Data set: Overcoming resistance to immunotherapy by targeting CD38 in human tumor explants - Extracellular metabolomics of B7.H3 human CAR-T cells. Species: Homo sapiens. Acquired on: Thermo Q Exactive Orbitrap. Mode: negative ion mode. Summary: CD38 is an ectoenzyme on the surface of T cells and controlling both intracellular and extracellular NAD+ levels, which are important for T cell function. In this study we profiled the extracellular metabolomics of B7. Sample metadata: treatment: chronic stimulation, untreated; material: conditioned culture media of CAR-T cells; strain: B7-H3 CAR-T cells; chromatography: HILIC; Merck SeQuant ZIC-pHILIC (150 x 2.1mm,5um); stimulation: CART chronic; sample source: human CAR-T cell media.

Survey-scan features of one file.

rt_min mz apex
0.47 94.980 1.5e7
0.69 94.980 1.5e7
0.77 94.980 1.6e7
1.19 94.980 1.6e7
1.67 283.263 9.0e7
1.67 273.126 2.3e7
1.67 339.199 6.7e6
1.69 325.184 4.6e7
1.72 255.232 1.2e8
1.72 311.168 1.0e8
1.72 298.942 3.0e7
1.74 297.152 7.9e7
1.76 281.248 4.2e6
1.78 413.196 3.7e6
1.80 277.144 3.6e6
1.86 199.170 3.2e6
1.86 229.053 3.2e6
1.88 215.038 6.0e6
1.90 94.980 1.9e7
1.90 365.117 3.5e6
1.92 171.139 1.1e7
1.92 367.064 8.3e6
1.94 281.059 4.8e6
1.96 157.123 2.9e7
1.96 165.040 1.1e7
1.96 249.031 3.0e6
1.97 201.022 1.7e7
1.97 498.288 8.5e6
2.01 192.048 1.6e9
2.01 333.091 1.4e9
2.01 289.101 3.6e8
2.01 667.190 1.8e8
2.01 117.034 2.2e7
2.01 230.996 1.6e7
2.01 248.989 1.2e7
2.01 689.174 1.1e7
2.01 171.059 1.1e7
2.01 74.007 1.0e7
2.01 193.048 9.5e6
2.01 74.135 6.1e6
2.01 74.133 4.4e6
2.03 158.061 8.0e6
2.03 114.038 3.0e6
2.05 143.107 2.3e7
2.05 417.073 6.0e6
2.05 355.073 5.6e6
2.05 192.037 4.0e6
2.07 641.211 1.1e7
2.09 307.111 5.8e7
2.09 229.134 4.9e6
2.09 351.033 4.6e6
2.09 197.081 3.7e6
2.11 217.017 3.6e6
2.13 448.306 5.5e6
2.15 187.007 1.2e8
2.15 129.092 3.5e7
2.15 425.138 7.0e6
2.15 107.050 3.0e6
2.16 94.980 1.6e7
2.18 297.134 4.2e6
2.20 153.022 6.2e7
2.20 350.117 4.2e7
2.20 526.164 2.6e7
2.20 115.076 1.8e7
2.20 272.140 8.1e6
2.20 289.118 7.1e6
2.20 262.578 5.6e6
2.20 255.113 5.4e6
2.20 680.197 5.3e6
2.20 714.181 4.5e6
2.20 372.156 4.2e6
2.20 504.147 3.3e6
2.22 452.095 7.5e6
2.32 182.045 5.3e6
2.36 129.055 1.3e8
2.36 135.056 6.3e7
2.36 237.051 7.0e6
2.36 165.067 5.3e6
2.41 203.002 2.1e7
2.47 121.040 3.4e6
2.49 172.991 1.8e7
2.59 91.022 1.1e7
2.72 371.059 2.5e7
2.74 192.066 4.3e7
2.82 155.035 4.9e6
2.82 513.154 4.8e6
2.88 115.040 1.3e7
2.90 94.980 2.0e7
2.92 188.986 2.4e7
2.97 169.991 6.3e6
2.99 126.002 1.4e7
2.99 101.060 9.6e6
3.01 178.051 6.6e7
3.01 134.061 3.5e6
3.03 121.040 1.2e7
3.03 227.019 3.4e6
3.11 121.029 3.3e7
3.19 176.020 7.7e6
3.20 353.048 3.2e8
3.20 375.030 5.3e6
3.20 729.088 3.0e6
3.24 259.045 7.5e6
3.28 111.008 1.2e7
3.28 117.055 3.5e6
3.42 267.090 4.7e6
3.48 217.035 3.4e6
3.51 183.066 4.8e6
3.53 94.980 1.9e7
3.59 125.072 4.1e6
3.73 229.035 5.9e6
3.75 168.066 2.1e7
3.75 94.980 2.0e7
3.75 150.056 4.1e6
3.78 129.019 1.5e7
3.92 111.020 7.1e6
3.98 204.066 4.1e6
4.05 94.980 2.2e7
4.05 153.067 1.8e7
4.05 289.101 8.0e6
4.07 123.056 2.1e7
4.07 255.062 7.3e6
4.07 121.040 4.3e6
4.07 511.131 4.2e6
4.07 170.046 4.1e6
4.07 245.030 3.1e6
4.29 87.008 1.8e7
4.29 607.171 3.9e6
4.30 178.051 3.8e7
4.30 103.040 4.5e6
4.30 394.964 4.0e6
4.42 87.009 2.9e7
4.44 117.034 4.9e6
4.44 373.084 4.2e6
4.44 137.072 3.1e6
4.46 704.216 4.2e6
4.48 218.103 2.8e7
4.52 228.126 7.9e7
4.52 94.980 2.2e7
4.52 123.056 4.5e6
4.52 73.029 3.4e6
4.52 137.072 3.2e6
4.61 243.080 4.5e6
4.63 112.051 4.5e7
4.63 196.072 6.9e6
4.63 326.124 4.8e6
4.65 73.029 4.3e6
4.71 129.019 7.9e6
4.71 287.040 5.0e6
4.73 175.024 6.9e6
4.73 73.029 4.4e6
4.73 110.975 3.3e6
4.76 111.020 4.3e6
4.82 351.102 8.6e6
4.82 639.151 7.0e6
4.84 307.112 2.1e8
4.84 229.134 3.1e7
4.84 194.045 4.5e6
4.84 173.045 3.9e6
4.84 144.066 3.4e6
4.86 164.071 2.6e8
4.86 703.213 1.1e7
4.86 147.045 8.9e6
4.86 243.062 7.1e6
4.86 229.130 5.0e6
4.86 273.124 4.7e6
4.88 174.098 2.2e7
4.88 111.020 7.8e6
4.90 595.171 3.2e6
4.97 166.017 2.5e7
4.97 190.017 7.2e6
4.99 181.050 5.5e6
5.07 91.040 1.9e7
5.11 89.024 2.0e7
5.11 130.087 1.0e7
5.13 192.048 7.4e6
5.13 333.091 6.7e6
5.13 107.036 4.9e6
5.13 353.048 4.5e6
5.13 178.050 3.2e6
5.15 202.108 4.1e6
5.17 71.014 1.9e7
5.17 292.139 1.3e7
5.19 91.040 2.5e8
5.24 191.073 4.5e6
5.26 91.040 3.4e8
5.26 71.014 2.4e7
5.26 183.087 1.2e7
5.26 132.996 1.1e7
5.26 151.006 4.1e6
5.28 92.043 1.1e7
5.32 135.031 2.3e7
5.32 117.036 1.2e7
5.32 116.040 3.0e6
5.34 89.024 9.2e7
5.34 200.056 3.7e6
5.34 259.045 3.6e6
5.40 359.061 4.4e6
5.42 137.104 1.2e7
5.42 129.019 3.9e6
5.43 147.029 2.9e7
